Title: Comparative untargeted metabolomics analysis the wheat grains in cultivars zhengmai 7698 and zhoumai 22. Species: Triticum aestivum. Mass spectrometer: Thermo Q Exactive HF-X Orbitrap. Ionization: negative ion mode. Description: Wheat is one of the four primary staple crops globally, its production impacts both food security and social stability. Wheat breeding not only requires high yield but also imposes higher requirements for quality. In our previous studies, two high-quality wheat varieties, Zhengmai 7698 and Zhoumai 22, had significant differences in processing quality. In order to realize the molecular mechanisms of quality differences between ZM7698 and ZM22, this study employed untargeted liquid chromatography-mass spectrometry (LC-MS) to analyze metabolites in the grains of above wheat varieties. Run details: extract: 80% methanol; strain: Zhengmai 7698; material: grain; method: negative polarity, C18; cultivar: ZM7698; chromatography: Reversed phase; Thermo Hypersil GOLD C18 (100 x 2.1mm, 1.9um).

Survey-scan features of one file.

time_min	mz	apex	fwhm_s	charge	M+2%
8.47	542.250	7.2e6	5	1	5
8.47	610.238	2.4e6	5	1	-
8.47	240.059	1.1e6	5	-	-
8.47	325.217	1.0e6	4	-	-
8.50	463.283	3.1e6	4	-	-
8.50	371.259	1.5e6	5	1	-
8.50	373.045	1.3e6	5	-	-
8.51	277.217	7.8e6	7	1	-
8.51	271.228	7.2e6	5	1	-
8.51	397.135	5.4e6	5	1	-
8.51	859.356	3.4e6	5	1	19
8.51	415.146	2.5e6	4	-	-
8.51	524.299	2.5e6	6	1	-
8.51	513.307	2.4e6	5	1	-
8.51	745.364	2.3e6	5	1	-
8.51	805.486	2.2e6	31	1	-
8.51	713.353	1.6e6	5	1	41
8.51	284.223	1.1e6	4	-	-
8.52	339.215	2.7e6	5	1	-
8.52	335.221	1.1e6	5	-	-
8.53	299.259	6.7e6	12	1	-
8.53	313.239	1.8e6	5	-	-
8.54	431.220	1.7e6	6	1	-
8.54	484.306	1.7e6	10	1	-
8.54	267.158	1.6e6	4	-	-
8.54	199.170	1.3e6	4	-	-
8.54	471.120	1.2e6	5	-	-
8.54	329.128	1.2e6	4	-	-
8.54	539.108	1.1e6	4	-	-
8.54	675.083	1.0e6	4	-	-
8.55	593.274	5.6e6	5	1	-
8.55	367.247	2.1e6	12	1	-
8.55	607.096	1.2e6	4	-	-
8.55	487.290	1.1e6	5	-	-
8.56	421.188	4.1e6	5	1	-
8.56	800.545	4.0e6	30	-	-
8.56	243.196	2.6e6	4	1	-
8.58	308.916	1.1e6	133	-	-
8.59	455.242	1.7e6	5	-	-
8.62	746.507	5.1e6	118	-	-
8.62	767.488	1.8e6	35	1	-
8.62	293.212	1.5e6	5	-	-
8.62	837.490	1.3e6	28	1	-
8.63	396.252	1.1e6	5	-	-
8.64	452.278	7.1e6	6	1	-
8.64	580.287	1.7e6	5	-	-
8.65	770.506	4.4e6	61	-	-
8.65	573.245	2.6e6	5	1	-
8.65	535.291	1.1e6	5	-	-
8.66	698.290	5.4e6	5	1	-
8.66	766.278	3.3e6	5	1	-
8.67	249.149	6.3e6	4	1	-
8.67	834.265	2.2e6	6	1	-
8.67	902.253	2.2e6	5	1	-
8.67	913.590	2.2e6	22	-	-
8.67	666.060	2.0e6	9	1	-
8.67	970.239	1.6e6	6	1	-
8.67	803.565	1.6e6	42	-	-
8.67	112.986	1.2e6	5	-	-
8.67	1038.227	1.0e6	5	1	-
8.68	804.576	6.6e6	44	1	-
8.68	529.302	4.1e6	4	1	-
8.68	1240.696	2.3e6	3	1	-
8.68	327.254	1.4e6	8	-	-
8.68	771.509	1.3e6	62	1	-
8.68	597.288	1.2e6	4	-	-
8.69	745.363	7.0e6	4	1	11
8.69	713.353	5.7e6	5	1	35
8.69	813.351	3.1e6	5	1	-
8.69	927.344	2.3e6	5	1	-
8.69	465.214	2.2e6	5	1	-
8.69	311.259	2.0e6	13	1	-
8.69	881.338	1.8e6	5	1	-
8.69	1355.756	1.7e6	4	1	31
8.69	995.330	1.1e6	5	1	-
8.69	538.315	1.1e6	9	-	-
8.70	415.146	7.9e6	5	1	-
8.70	744.555	1.8e6	31	-	-
8.70	568.306	1.4e6	9	1	-
8.70	949.325	1.2e6	5	1	-
8.71	959.595	4.0e6	26	1	20
8.71	747.510	1.5e6	108	-	-
8.72	337.200	3.6e6	5	1	-
8.72	461.264	2.8e6	5	1	-
8.72	914.593	1.0e6	24	-	-
8.73	431.220	7.1e6	6	1	-
8.73	450.263	2.4e6	8	1	-
8.74	520.268	7.5e6	5	1	6
8.74	542.250	2.8e6	5	1	-
8.74	499.208	1.4e6	6	-	-
8.74	610.238	1.4e6	5	1	-
8.75	341.109	2.2e6	5	-	-
8.75	487.286	1.0e6	8	-	-
8.76	612.253	6.9e6	5	1	7
8.76	748.228	3.5e6	5	1	-
8.76	550.315	1.4e6	5	-	-
8.76	884.203	1.3e6	5	1	-
8.76	965.553	1.1e6	42	-	-
8.76	952.190	1.1e6	4	-	-
8.76	534.237	1.0e6	4	-	-
